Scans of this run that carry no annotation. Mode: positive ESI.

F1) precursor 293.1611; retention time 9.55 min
Ion m/z | INTENSITY
:-: | :-:
215.1433 | 100
173.0966 | 64
107.0861 | 45
135.0799 | 38
145.1001 | 30
159.0796 | 26
149.0954 | 23
109.0638 | 22
187.1487 | 22
105.0706 | 17
160.0859 | 16
216.1446 | 15
93.0688 | 14
131.0856 | 13
161.0952 | 13
81.0687 | 12
121.0996 | 11
174.1012 | 11

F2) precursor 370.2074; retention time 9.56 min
Ion m/z | INTENSITY
:-: | :-:
215.1430 | 100
173.0946 | 24
216.1474 | 19
233.1530 | 19
135.0799 | 12
293.1765 | 7
191.1426 | 5
165.0878 | 5
187.1102 | 4
234.1572 | 4
161.0957 | 4
197.1325 | 4
107.0836 | 4
187.1411 | 4

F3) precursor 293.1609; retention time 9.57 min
Ion m/z | INTENSITY
:-: | :-:
215.1429 | 100
173.0952 | 64
107.0856 | 57
135.0804 | 39
145.1013 | 34
149.0958 | 34
109.0642 | 33
159.0801 | 30
161.0965 | 22
187.1478 | 22
160.0856 | 20
105.0689 | 20
197.1326 | 19
131.0842 | 15
119.0847 | 14
93.0704 | 13
187.1113 | 12
216.1489 | 12

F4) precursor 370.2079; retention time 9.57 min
Ion m/z | INTENSITY
:-: | :-:
215.1437 | 100
216.1440 | 21
173.0970 | 17
233.1515 | 15
135.0790 | 9
293.1714 | 9
187.1436 | 4
187.1198 | 4

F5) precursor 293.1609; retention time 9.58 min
Ion m/z | INTENSITY
:-: | :-:
215.1424 | 100
173.0961 | 61
107.0849 | 59
135.0812 | 38
145.0997 | 36
149.0961 | 29
187.1441 | 27
159.0799 | 26
109.0639 | 25
105.0695 | 18
131.0848 | 18
93.0694 | 18
161.0953 | 17
216.1456 | 17
160.0868 | 16
197.1333 | 14
119.0850 | 13
174.1009 | 12

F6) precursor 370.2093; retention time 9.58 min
Ion m/z | INTENSITY
:-: | :-:
215.1435 | 100
233.1510 | 20
173.0957 | 19
216.1442 | 15
135.0789 | 12
161.0938 | 6
293.1727 | 6
197.1341 | 6
159.0811 | 5
121.1008 | 5
174.1000 | 4

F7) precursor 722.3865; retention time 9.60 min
Ion m/z | INTENSITY
:-: | :-:
353.1953 | 100
293.1746 | 77
354.2002 | 33
370.2238 | 19
215.1414 | 16
294.1844 | 15
354.2508 | 7
371.2282 | 6
177.0521 | 5
355.1910 | 5
275.1655 | 5

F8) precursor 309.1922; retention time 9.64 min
Ion m/z | INTENSITY
:-: | :-:
161.0960 | 100
135.0802 | 66
133.1008 | 45
119.0863 | 40
177.1289 | 30
147.0809 | 26
107.0863 | 25
121.0635 | 24
83.0486 | 22
175.1109 | 20
175.1494 | 19
217.1585 | 17
93.0671 | 12
157.1043 | 12
81.0713 | 11
69.0320 | 11
123.0748 | 11
149.1010 | 9

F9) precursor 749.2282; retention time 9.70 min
Ion m/z | INTENSITY
:-: | :-:
175.0759 | 100
323.1296 | 70
149.0939 | 56
163.0755 | 45
137.0582 | 30
325.1395 | 29
167.1054 | 21
324.1262 | 19
311.1439 | 18
669.2756 | 17
176.0789 | 15
341.1277 | 13
326.1502 | 11
329.1619 | 11
312.1360 | 10
291.0990 | 10
670.2918 | 10
292.0968 | 9

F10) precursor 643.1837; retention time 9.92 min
Ion m/z | INTENSITY
:-: | :-:
301.0707 | 100
343.1342 | 47
307.1166 | 34
261.1103 | 27
302.0778 | 24
325.1434 | 12
262.1177 | 12
147.0800 | 11
149.0995 | 10
344.1342 | 10
308.1268 | 8
119.0778 | 8
625.2114 | 7
243.1111 | 7
345.1486 | 7
177.1168 | 6
101.0305 | 6
462.3222 | 6

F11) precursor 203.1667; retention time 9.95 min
Ion m/z | INTENSITY
:-: | :-:
105.0700 | 100
119.0840 | 52
133.1021 | 30
147.1164 | 25
95.0839 | 24
93.0698 | 24
145.0981 | 22
91.0559 | 18
67.0543 | 16
131.0833 | 14
81.0686 | 14
79.0577 | 14
109.1011 | 12
121.0993 | 9
148.1233 | 9
118.0739 | 9
106.0752 | 8
107.0858 | 8

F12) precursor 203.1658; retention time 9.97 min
Ion m/z | INTENSITY
:-: | :-:
105.0699 | 100
119.0855 | 75
133.1023 | 55
147.1196 | 32
95.0857 | 31
107.0846 | 31
81.0688 | 27
91.0541 | 24
145.1000 | 24
93.0710 | 21
79.0532 | 19
109.1029 | 18
69.0696 | 16
131.0857 | 15
159.1179 | 13
121.0992 | 13
67.0552 | 12
161.1331 | 12

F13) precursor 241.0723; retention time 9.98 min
Ion m/z | INTENSITY
:-: | :-:
109.0297 | 100
95.0847 | 14
95.0131 | 11
105.0708 | 6
110.0318 | 5
113.1095 | 5
121.1025 | 5

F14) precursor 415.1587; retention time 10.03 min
Ion m/z | INTENSITY
:-: | :-:
151.0765 | 100
385.1671 | 20
181.0854 | 18
195.0638 | 17
165.0543 | 14
152.0757 | 13
189.0880 | 8
247.0938 | 7
217.0829 | 7
166.0667 | 5
386.1662 | 4
338.1407 | 4
152.1150 | 4
204.0704 | 4

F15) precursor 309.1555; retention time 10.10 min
Ion m/z | INTENSITY
:-: | :-:
215.1447 | 100
216.1515 | 89
107.0872 | 30
197.1308 | 28
105.0698 | 27
189.1264 | 27
145.0984 | 26
135.0815 | 25
131.0849 | 24
161.0965 | 23
173.0970 | 22
121.0995 | 22
157.0987 | 22
119.0850 | 22
149.0941 | 20
217.1539 | 18
93.0721 | 18
109.0639 | 18

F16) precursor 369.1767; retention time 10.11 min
Ion m/z | INTENSITY
:-: | :-:
215.1425 | 100
216.1499 | 41
189.1260 | 18
197.1325 | 11
233.1527 | 9
173.0945 | 8
171.1154 | 7
147.0799 | 6
161.0970 | 6
135.0824 | 6
204.1507 | 6
217.1515 | 5
109.0634 | 5
149.0945 | 5
121.0982 | 5
157.1016 | 4
159.0788 | 4

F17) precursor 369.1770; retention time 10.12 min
Ion m/z | INTENSITY
:-: | :-:
215.1426 | 100
216.1482 | 50
189.1266 | 19
197.1322 | 11
135.0807 | 10
233.1508 | 9
161.0972 | 7
217.1538 | 7
232.1469 | 6
173.1298 | 6
173.0949 | 6
204.1487 | 6
147.0793 | 6
171.1172 | 6
105.0686 | 4
159.0798 | 4

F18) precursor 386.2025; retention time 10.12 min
Ion m/z | INTENSITY
:-: | :-:
215.1432 | 100
216.1497 | 34
189.1271 | 11
232.1452 | 11
249.1465 | 8
233.1560 | 8
161.0965 | 7
217.1554 | 6
107.0837 | 6
143.0877 | 6
135.0852 | 5
309.1696 | 5
171.1205 | 5
204.1481 | 5
197.1302 | 4
173.1287 | 4

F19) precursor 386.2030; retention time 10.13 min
Ion m/z | INTENSITY
:-: | :-:
215.1422 | 100
216.1493 | 33
189.1280 | 12
232.1432 | 9
161.0948 | 7
309.1778 | 6
249.1481 | 6
233.1537 | 6
204.1513 | 6
217.1502 | 6
171.1179 | 5
147.0784 | 5
203.1488 | 4

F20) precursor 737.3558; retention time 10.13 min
Ion m/z | INTENSITY
:-: | :-:
309.1704 | 100
215.1425 | 29
310.1699 | 14
275.1599 | 7
216.1474 | 5

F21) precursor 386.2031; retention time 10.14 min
Ion m/z | INTENSITY
:-: | :-:
215.1426 | 100
216.1488 | 33
189.1266 | 14
232.1480 | 10
233.1546 | 8
161.0946 | 8
309.1656 | 7
217.1514 | 5
135.0813 | 4
149.0943 | 4
249.1485 | 4

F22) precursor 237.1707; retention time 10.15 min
Ion m/z | INTENSITY
:-: | :-:
219.1729 | 100
204.1535 | 58
111.0808 | 32
189.1258 | 30
105.0703 | 19
147.1177 | 17
121.1012 | 16
97.0641 | 15
205.1579 | 14
163.1118 | 14
109.1011 | 13
135.0810 | 12
93.0717 | 11
220.1815 | 11
107.0850 | 10
95.0883 | 9
159.1169 | 8
133.1017 | 8

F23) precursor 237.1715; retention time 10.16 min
Ion m/z | INTENSITY
:-: | :-:
219.1736 | 100
204.1508 | 86
111.0805 | 65
189.1284 | 27
97.0638 | 23
163.1122 | 18
220.1773 | 18
147.1170 | 16
105.0693 | 15
205.1534 | 14
109.1013 | 11
95.0819 | 7
69.0699 | 7
135.1187 | 7
133.0998 | 7
135.0804 | 7
121.1023 | 6
107.0837 | 6

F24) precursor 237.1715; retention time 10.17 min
Ion m/z | INTENSITY
:-: | :-:
219.1740 | 100
204.1513 | 70
111.0796 | 49
189.1282 | 32
97.0653 | 16
147.1167 | 15
220.1780 | 13
163.1113 | 13
109.0995 | 12
205.1557 | 10
135.0802 | 10
105.0701 | 9
159.1174 | 7
121.1020 | 7
190.1299 | 7
135.1122 | 6
161.0928 | 6
107.0848 | 6

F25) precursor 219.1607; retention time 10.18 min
Ion m/z | INTENSITY
:-: | :-:
189.1275 | 100
204.1480 | 79
111.0796 | 70
97.0648 | 30
109.0994 | 27
105.0702 | 21
119.0857 | 19
147.1179 | 19
131.0851 | 19
163.1063 | 18
135.0792 | 13
190.1262 | 13
133.0998 | 13
107.0852 | 12
121.1020 | 12
123.0812 | 11
81.0691 | 11
79.0537 | 10

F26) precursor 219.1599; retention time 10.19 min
Ion m/z | INTENSITY
:-: | :-:
204.1511 | 100
189.1269 | 82
111.0794 | 59
105.0704 | 23
97.0657 | 19
135.0787 | 18
147.1154 | 17
119.0850 | 16
109.1026 | 16
205.1532 | 15
163.1101 | 14
67.0524 | 14
145.1015 | 14
81.0704 | 14
137.0963 | 13
161.0950 | 12
190.1301 | 11
107.0872 | 10

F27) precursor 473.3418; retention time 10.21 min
Ion m/z | INTENSITY
:-: | :-:
219.1745 | 100
237.1826 | 51
238.1859 | 15
220.1754 | 13
94.0754 | 6
172.8896 | 5
163.1430 | 5

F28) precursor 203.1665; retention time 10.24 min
Ion m/z | INTENSITY
:-: | :-:
95.0851 | 100
105.0689 | 60
119.0842 | 51
81.0692 | 42
123.1153 | 32
147.1154 | 31
67.0528 | 27
109.1010 | 27
145.1005 | 23
133.0997 | 20
91.0547 | 19
93.0704 | 15
173.1322 | 15
121.0981 | 14
107.0854 | 12
131.0845 | 11
161.1325 | 10
188.1602 | 10

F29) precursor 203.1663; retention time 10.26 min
Ion m/z | INTENSITY
:-: | :-:
105.0693 | 100
95.0851 | 85
81.0688 | 65
109.1006 | 63
147.1152 | 57
119.0856 | 52
123.1180 | 43
67.0539 | 32
91.0550 | 24
133.1013 | 24
121.1012 | 23
107.0835 | 23
93.0705 | 21
145.1001 | 20
173.1338 | 19
131.0829 | 15
69.0709 | 13
161.1339 | 12

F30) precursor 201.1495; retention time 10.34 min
Ion m/z | INTENSITY
:-: | :-:
105.0692 | 100
119.0857 | 57
133.1008 | 42
145.1003 | 40
147.1158 | 38
95.0846 | 35
131.0866 | 32
117.0690 | 22
81.0708 | 21
67.0531 | 18
109.1018 | 18
91.0557 | 18
93.0698 | 18
107.0886 | 16
146.1048 | 16
130.0764 | 14
79.0543 | 13
121.1003 | 13

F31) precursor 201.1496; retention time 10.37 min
Ion m/z | INTENSITY
:-: | :-:
105.0698 | 100
131.0862 | 75
91.0540 | 67
119.0861 | 62
145.1018 | 57
117.0696 | 52
159.1161 | 50
95.0851 | 45
81.0692 | 39
79.0527 | 28
93.0709 | 25
130.0796 | 24
146.1042 | 24
144.0937 | 24
133.1035 | 23
107.0839 | 22
109.1030 | 22
173.1405 | 21

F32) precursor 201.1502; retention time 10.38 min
Ion m/z | INTENSITY
:-: | :-:
105.0689 | 100
131.0849 | 99
145.1013 | 87
119.0856 | 80
117.0701 | 67
159.1187 | 60
91.0545 | 57
95.0866 | 47
133.1021 | 45
81.0692 | 45
109.1004 | 32
93.0703 | 28
143.0844 | 26
144.0930 | 25
107.0843 | 23
147.1135 | 23
67.0541 | 22
79.0530 | 22

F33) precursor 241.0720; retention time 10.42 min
Ion m/z | INTENSITY
:-: | :-:
109.0288 | 100
110.0298 | 19
95.0904 | 13
107.0816 | 11
109.1019 | 9
119.0883 | 8
95.0128 | 7
147.1148 | 7
81.0683 | 7
111.0918 | 6
105.0723 | 6
121.1057 | 5
142.0800 | 5
67.0555 | 5
145.1096 | 4

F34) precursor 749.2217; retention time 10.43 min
Ion m/z | INTENSITY
:-: | :-:
149.0967 | 100
341.1375 | 27
150.1008 | 19
311.1421 | 8
342.1324 | 8
137.0606 | 7
235.0923 | 6
149.1505 | 6
147.0732 | 5
669.2974 | 5
219.1108 | 5
205.0837 | 5
328.1609 | 5
364.0059 | 4
323.1317 | 4

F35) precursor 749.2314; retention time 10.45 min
Ion m/z | INTENSITY
:-: | :-:
149.0955 | 100
341.1347 | 18
150.0981 | 13
311.1512 | 9
235.0919 | 8
187.0724 | 8
175.0795 | 6
342.1279 | 5
167.1098 | 5
147.0814 | 5
343.3430 | 4

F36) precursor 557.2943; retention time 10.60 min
Ion m/z | INTENSITY
:-: | :-:
215.1424 | 100
233.1527 | 41
173.0938 | 29
161.0965 | 19
216.1449 | 17
177.0867 | 15
251.1628 | 14
234.1541 | 12
175.1111 | 11
135.0811 | 7
165.0961 | 6
187.1393 | 6
201.1338 | 5
162.0889 | 4
174.1184 | 4

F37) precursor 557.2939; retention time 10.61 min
Ion m/z | INTENSITY
:-: | :-:
215.1404 | 100
233.1518 | 44
173.0966 | 23
216.1450 | 16
161.0925 | 13
251.1685 | 12
175.1134 | 10
234.1572 | 8
165.0882 | 8
247.1423 | 7
69.0687 | 7
177.0873 | 6
251.2183 | 6
135.0778 | 5
252.1694 | 4

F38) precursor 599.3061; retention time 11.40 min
Ion m/z | INTENSITY
:-: | :-:
215.1437 | 100
173.0979 | 29
233.1521 | 26
175.1135 | 26
216.1442 | 21
275.1652 | 11
293.1749 | 9
176.1149 | 8
135.0802 | 7
149.0929 | 5
216.1824 | 5
217.1480 | 4
136.0977 | 4

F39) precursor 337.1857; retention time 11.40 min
Ion m/z | INTENSITY
:-: | :-:
217.1575 | 100
133.1016 | 80
119.0858 | 62
161.0953 | 50
135.0813 | 42
147.0771 | 27
175.1113 | 27
175.1471 | 26
173.1332 | 25
83.0493 | 25
121.0656 | 16
157.1015 | 16
136.0817 | 14
95.0852 | 13
107.0861 | 12
218.1690 | 12
162.0990 | 11
69.0712 | 10

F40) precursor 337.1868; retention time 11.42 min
Ion m/z | INTENSITY
:-: | :-:
217.1589 | 100
133.1010 | 85
119.0861 | 55
135.0801 | 52
161.0971 | 33
147.0809 | 30
83.0501 | 25
175.1485 | 23
218.1600 | 20
175.1102 | 16
95.0846 | 15
107.0870 | 11
134.1050 | 9
121.0651 | 8
120.0866 | 8
157.0998 | 6
97.0656 | 6
121.0962 | 6

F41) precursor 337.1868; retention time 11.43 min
Ion m/z | INTENSITY
:-: | :-:
217.1578 | 100
133.1006 | 74
119.0857 | 61
135.0798 | 52
161.0961 | 38
83.0484 | 31
147.0801 | 30
175.1472 | 24
218.1617 | 17
95.0853 | 14
107.0848 | 14
175.1138 | 12
134.1052 | 8
173.1318 | 8
121.0646 | 8
199.1466 | 7
157.1012 | 6
69.0689 | 6

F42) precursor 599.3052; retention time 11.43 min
Ion m/z | INTENSITY
:-: | :-:
215.1427 | 100
173.0946 | 32
233.1517 | 28
175.1129 | 25
216.1459 | 17
135.0774 | 16
293.1773 | 10
275.1628 | 9
176.1116 | 6

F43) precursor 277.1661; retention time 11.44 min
Ion m/z | INTENSITY
:-: | :-:
133.1010 | 100
135.0817 | 94
119.0843 | 88
161.0947 | 67
107.0853 | 52
123.0786 | 36
217.1598 | 35
109.1003 | 34
175.1471 | 33
95.0868 | 32
157.0991 | 31
121.1032 | 28
162.0950 | 27
131.0844 | 24
121.0638 | 24
109.0648 | 23
147.1163 | 21
147.0822 | 20

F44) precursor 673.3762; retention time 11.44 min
Ion m/z | INTENSITY
:-: | :-:
217.1585 | 100
277.1795 | 58
337.1991 | 21
218.1615 | 14
278.1842 | 11
133.1015 | 9
338.2034 | 6
135.0794 | 4

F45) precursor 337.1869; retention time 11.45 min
Ion m/z | INTENSITY
:-: | :-:
217.1581 | 100
133.1011 | 79
119.0851 | 61
135.0803 | 49
161.0955 | 40
147.0806 | 29
83.0490 | 28
175.1471 | 22
218.1618 | 16
95.0855 | 13
175.1125 | 12
107.0855 | 11
121.0644 | 8
157.1015 | 8
134.1056 | 8
199.1472 | 6
173.1317 | 6
120.0886 | 6

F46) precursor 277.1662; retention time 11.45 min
Ion m/z | INTENSITY
:-: | :-:
133.1016 | 100
161.0957 | 69
119.0857 | 61
135.0807 | 46
107.0848 | 37
105.0693 | 35
95.0855 | 29
217.1567 | 26
121.0633 | 25
109.1018 | 23
175.1478 | 23
147.0829 | 22
83.0492 | 21
121.1002 | 21
157.0995 | 20
109.0636 | 19
123.0807 | 19
93.0716 | 18

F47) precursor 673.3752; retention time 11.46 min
Ion m/z | INTENSITY
:-: | :-:
217.1584 | 100
277.1787 | 56
337.1997 | 24
218.1619 | 14
278.1825 | 10
133.1011 | 8
338.2033 | 6
135.0810 | 4

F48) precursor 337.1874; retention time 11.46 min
Ion m/z | INTENSITY
:-: | :-:
217.1584 | 100
133.1009 | 82
119.0853 | 68
135.0804 | 52
161.0961 | 44
147.0800 | 29
83.0489 | 27
175.1471 | 26
218.1613 | 15
95.0852 | 13
175.1127 | 11
107.0854 | 11
121.0639 | 9
134.1042 | 9
157.1005 | 8
199.1473 | 7
120.0887 | 6
173.1327 | 6

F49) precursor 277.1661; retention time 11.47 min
Ion m/z | INTENSITY
:-: | :-:
133.1022 | 100
161.0956 | 94
119.0855 | 87
135.0798 | 50
107.0860 | 39
105.0683 | 39
121.0635 | 37
147.0790 | 36
175.1491 | 33
95.0874 | 29
109.1020 | 27
157.1014 | 25
81.0691 | 24
121.1023 | 24
93.0703 | 24
109.0650 | 22
147.1173 | 20
217.1573 | 19

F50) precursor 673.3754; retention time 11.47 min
Ion m/z | INTENSITY
:-: | :-:
217.1585 | 100
277.1793 | 58
337.2001 | 26
218.1620 | 15
278.1834 | 11
133.1010 | 8
338.2032 | 6
135.0808 | 4

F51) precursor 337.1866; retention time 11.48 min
Ion m/z | INTENSITY
:-: | :-:
217.1586 | 100
133.1012 | 80
119.0853 | 63
135.0800 | 50
161.0956 | 41
147.0798 | 28
83.0489 | 28
175.1469 | 23
218.1620 | 16
95.0855 | 13
175.1115 | 13
107.0855 | 11
121.0642 | 9
134.1042 | 8
157.1004 | 8
173.1328 | 7
120.0901 | 6
199.1491 | 6

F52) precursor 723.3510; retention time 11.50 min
Ion m/z | INTENSITY
:-: | :-:
217.1574 | 100
277.1783 | 89
337.2015 | 26
278.1801 | 19
249.1074 | 17
189.0898 | 17
218.1612 | 17
369.1709 | 16
276.1686 | 14
219.1012 | 13
133.1037 | 12
135.0817 | 11
231.0979 | 8
119.0864 | 7
151.0738 | 6
201.1121 | 6
295.2658 | 6
199.1399 | 6

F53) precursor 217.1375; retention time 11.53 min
Ion m/z | INTENSITY
:-: | :-:
119.0851 | 100
83.0491 | 88
133.1013 | 69
147.0797 | 39
105.0698 | 37
161.0959 | 33
157.1006 | 25
121.0996 | 20
93.0697 | 19
159.1191 | 17
145.1013 | 16
107.0851 | 16
135.0790 | 15
142.0767 | 14
131.0839 | 14
95.0861 | 14
91.0539 | 14
121.0655 | 13

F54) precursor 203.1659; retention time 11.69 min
Ion m/z | INTENSITY
:-: | :-:
105.0704 | 100
133.1019 | 69
119.0838 | 64
147.1185 | 43
95.0842 | 29
93.0694 | 24
131.0856 | 22
81.0697 | 20
106.0737 | 20
121.0970 | 19
91.0565 | 16
69.0674 | 15
67.0533 | 14
107.0866 | 12
135.1129 | 12
145.1043 | 12
79.0536 | 10
160.1236 | 9

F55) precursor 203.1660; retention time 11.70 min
Ion m/z | INTENSITY
:-: | :-:
105.0700 | 100
133.1006 | 51
119.0847 | 44
147.1175 | 36
91.0528 | 22
95.0865 | 19
81.0683 | 18
93.0687 | 15
79.0544 | 15
109.0989 | 15
107.0868 | 12
106.0735 | 12
69.0702 | 10
145.1046 | 10
67.0535 | 10
161.1366 | 10
131.0874 | 9
148.1186 | 9

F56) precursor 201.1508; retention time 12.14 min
Ion m/z | INTENSITY
:-: | :-:
145.1009 | 100
105.0697 | 63
131.0854 | 38
117.0703 | 37
91.0546 | 33
159.1171 | 22
133.0999 | 19
93.0673 | 19
119.0850 | 18
129.0725 | 17
143.0848 | 16
130.0808 | 14
146.1060 | 14
81.0719 | 14
144.0931 | 12
67.0536 | 12
173.1333 | 12
115.0541 | 11

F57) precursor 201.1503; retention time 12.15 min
Ion m/z | INTENSITY
:-: | :-:
145.1019 | 100
117.0699 | 64
105.0707 | 59
131.0859 | 41
130.0777 | 33
93.0701 | 31
159.1157 | 28
143.0862 | 27
91.0554 | 25
119.0850 | 22
129.0672 | 19
81.0682 | 17
146.1023 | 14
95.0860 | 13
157.1001 | 12
107.0859 | 12
79.0555 | 11
144.0959 | 11

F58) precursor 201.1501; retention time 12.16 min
Ion m/z | INTENSITY
:-: | :-:
145.1013 | 100
117.0696 | 48
105.0692 | 48
131.0870 | 39
159.1172 | 34
143.0855 | 31
130.0761 | 24
91.0543 | 24
119.0849 | 18
95.0838 | 14
144.0923 | 13
107.0851 | 13
173.1293 | 13
129.0736 | 11
81.0681 | 10
115.0531 | 10
146.1007 | 10
93.0711 | 10

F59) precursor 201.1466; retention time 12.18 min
Ion m/z | INTENSITY
:-: | :-:
145.1012 | 100
105.0692 | 68
117.0687 | 61
131.0852 | 37
130.0783 | 34
159.1138 | 29
91.0532 | 28
144.0905 | 26
133.0991 | 25
119.0847 | 22
93.0708 | 18
95.0850 | 16
157.1024 | 16
173.1353 | 15
132.0860 | 14
129.0715 | 14
67.0545 | 13
143.0915 | 12

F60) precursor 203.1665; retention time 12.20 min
Ion m/z | INTENSITY
:-: | :-:
105.0691 | 100
119.0861 | 68
145.1024 | 44
133.1008 | 41
147.1152 | 40
81.0696 | 30
107.0844 | 28
131.0845 | 18
95.0836 | 17
91.0555 | 17
161.1317 | 16
93.0701 | 16
159.1147 | 16
67.0530 | 15
103.0519 | 14
109.1006 | 14
79.0517 | 13
121.1010 | 12

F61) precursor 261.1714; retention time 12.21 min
Ion m/z | INTENSITY
:-: | :-:
119.0851 | 100
145.0994 | 20
91.0517 | 13
131.0833 | 11
120.0882 | 11
105.0695 | 9
107.0855 | 9
95.0867 | 9
159.1206 | 8
121.0994 | 7
201.1638 | 7
109.0969 | 6
93.0696 | 6
133.1007 | 5
157.1098 | 4

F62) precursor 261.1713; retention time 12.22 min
Ion m/z | INTENSITY
:-: | :-:
119.0865 | 100
145.0993 | 24
95.0839 | 14
120.0830 | 10
105.0701 | 7
131.0853 | 7
117.0727 | 6
91.0501 | 6
107.0841 | 6
159.1157 | 6
201.1675 | 6
93.0709 | 5
121.0893 | 5
146.1060 | 4

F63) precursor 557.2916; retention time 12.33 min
Ion m/z | INTENSITY
:-: | :-:
215.1426 | 100
233.1515 | 43
173.0942 | 31
216.1461 | 21
251.1620 | 18
161.0963 | 17
177.0903 | 15
187.1091 | 14
175.1119 | 11
69.0719 | 9
251.2160 | 8
174.1009 | 8
135.0824 | 7
109.0636 | 7
176.1207 | 6
177.1351 | 6
234.1590 | 6
162.1054 | 5

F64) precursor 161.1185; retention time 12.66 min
Ion m/z | INTENSITY
:-: | :-:
105.0688 | 100
91.0533 | 42
119.0865 | 33
81.0679 | 28
79.0537 | 27
77.0385 | 22
117.0695 | 16
93.0691 | 15
103.0522 | 9
131.0799 | 7
106.0754 | 7
145.0965 | 6
129.0843 | 6
132.0998 | 6
69.0697 | 5
133.1030 | 5
120.0937 | 4

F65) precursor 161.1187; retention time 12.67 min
Ion m/z | INTENSITY
:-: | :-:
105.0695 | 100
91.0546 | 60
119.0840 | 43
79.0530 | 38
81.0690 | 29
117.0699 | 27
77.0379 | 21
103.0534 | 15
131.0840 | 9
93.0730 | 9
65.0385 | 8
146.0737 | 7
107.0878 | 7
120.0894 | 7
106.0738 | 7
104.0626 | 6
118.0728 | 6
80.0674 | 6

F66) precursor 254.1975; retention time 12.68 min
Ion m/z | INTENSITY
:-: | :-:
161.1326 | 100
105.0699 | 97
159.1168 | 81
91.0534 | 65
133.1006 | 61
219.1741 | 46
119.0858 | 46
201.1636 | 30
121.1018 | 22
107.0844 | 19
147.1165 | 19
93.0679 | 17
135.1168 | 17
149.0954 | 16
163.1130 | 15
81.0710 | 14
145.0987 | 14
175.1478 | 14

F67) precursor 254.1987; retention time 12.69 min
Ion m/z | INTENSITY
:-: | :-:
105.0696 | 100
161.1322 | 82
159.1172 | 75
133.1000 | 72
91.0531 | 62
201.1619 | 48
119.0856 | 33
219.1693 | 32
107.0844 | 21
147.1162 | 21
191.1797 | 20
106.0751 | 13
135.1172 | 13
177.1259 | 12
145.1004 | 12
162.1371 | 11
85.0647 | 11
163.1086 | 11

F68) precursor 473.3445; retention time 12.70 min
Ion m/z | INTENSITY
:-: | :-:
161.1327 | 100
219.1763 | 64
201.1612 | 46
133.1001 | 25
175.1476 | 20
191.1764 | 17
220.1859 | 13
159.1195 | 12
162.1354 | 11
105.0728 | 10
221.1863 | 8
147.1181 | 7
202.1674 | 6
118.9663 | 6
91.0520 | 5
95.0849 | 5
134.1006 | 5
203.1783 | 5

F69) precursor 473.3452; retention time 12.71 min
Ion m/z | INTENSITY
:-: | :-:
161.1337 | 100
219.1767 | 73
201.1641 | 37
175.1496 | 27
133.0996 | 18
191.1823 | 18
220.1836 | 15
162.1399 | 14
105.0686 | 11
147.1156 | 9
221.1860 | 9
159.1200 | 8
237.1876 | 8
119.0851 | 8
107.0505 | 6
353.2240 | 6
107.0853 | 6
125.0877 | 5

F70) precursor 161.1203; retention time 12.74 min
Ion m/z | INTENSITY
:-: | :-:
105.0694 | 100
91.0537 | 44
119.0852 | 44
79.0532 | 26
81.0700 | 17
77.0392 | 16
103.0546 | 15
117.0697 | 15
131.0835 | 10
106.0720 | 10
129.0680 | 10
120.0911 | 9
115.0586 | 8
133.1065 | 8
93.0707 | 7
104.0584 | 7
92.0569 | 5
107.0854 | 5

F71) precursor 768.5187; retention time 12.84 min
Ion m/z | INTENSITY
:-: | :-:
376.2584 | 100
393.2863 | 63
394.2885 | 26
377.2593 | 23
519.8888 | 5

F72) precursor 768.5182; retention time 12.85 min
Ion m/z | INTENSITY
:-: | :-:
376.2598 | 100
393.2849 | 57
377.2654 | 25
394.2897 | 23
395.2857 | 5

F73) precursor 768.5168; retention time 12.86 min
Ion m/z | INTENSITY
:-: | :-:
376.2581 | 100
393.2872 | 65
377.2595 | 24
394.2854 | 21

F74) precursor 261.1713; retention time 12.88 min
Ion m/z | INTENSITY
:-: | :-:
119.0857 | 100
145.1023 | 28
159.1177 | 17
95.0855 | 15
131.0841 | 14
107.0833 | 11
120.0893 | 10
146.1040 | 10
130.0721 | 9
173.1406 | 9
91.0575 | 8
67.0547 | 7
103.0532 | 7
93.0689 | 6
79.0522 | 6
109.0982 | 6
105.0750 | 5
201.1649 | 5

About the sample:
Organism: Eremophila scoparia
Acquired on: micrOTOF-Q II
Material: leaf extract
Phylogenetic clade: h3
Setting: eremean
Project: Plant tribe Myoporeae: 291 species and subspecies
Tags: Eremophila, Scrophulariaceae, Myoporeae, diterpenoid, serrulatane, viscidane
